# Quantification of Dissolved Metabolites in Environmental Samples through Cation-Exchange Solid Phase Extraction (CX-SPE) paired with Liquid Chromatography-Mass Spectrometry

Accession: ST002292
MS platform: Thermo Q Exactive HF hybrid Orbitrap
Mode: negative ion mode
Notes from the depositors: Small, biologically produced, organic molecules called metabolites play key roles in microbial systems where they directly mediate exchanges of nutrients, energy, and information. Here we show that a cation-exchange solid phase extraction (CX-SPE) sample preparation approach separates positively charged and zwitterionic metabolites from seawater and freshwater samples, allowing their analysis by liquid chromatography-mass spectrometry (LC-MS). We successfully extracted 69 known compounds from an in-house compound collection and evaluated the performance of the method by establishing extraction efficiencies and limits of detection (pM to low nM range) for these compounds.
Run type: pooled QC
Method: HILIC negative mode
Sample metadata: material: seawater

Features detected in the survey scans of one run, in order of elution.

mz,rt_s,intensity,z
240.089,537,5.6e4,-
197.083,537,5.5e4,-
186.043,537,5.3e4,-
176.057,537,5.2e4,-
219.088,537,5.0e4,-
227.070,537,5.0e4,-
155.035,537,5.0e4,-
231.088,537,4.8e4,-
134.046,537,4.7e4,-
180.041,537,4.7e4,-
172.028,537,4.5e4,-
141.030,537,4.4e4,-
117.045,537,4.2e4,-
109.051,537,4.2e4,-
223.073,538,6.1e4,-
188.101,538,6.3e4,-
256.060,539,3.1e5,-
70.945,539,2.6e5,-
72.942,539,2.1e5,-
128.998,539,2.0e5,-
96.921,539,1.7e5,-
304.016,539,1.5e5,-
136.891,539,1.4e5,-
258.057,539,1.2e5,-
76.958,539,9.5e4,-
241.010,539,9.5e4,-
135.029,539,8.8e4,-
243.088,539,8.1e4,-
227.045,539,6.9e4,-
150.886,539,6.3e4,-
328.169,539,5.7e4,-
108.901,539,5.1e4,-
197.020,539,5.0e4,-
257.939,540,3.2e5,-
330.919,540,2.5e5,1
312.909,540,2.3e5,1
211.931,540,2.0e5,1
177.981,540,1.5e5,-
417.180,540,8.7e4,-
329.923,540,7.6e4,-
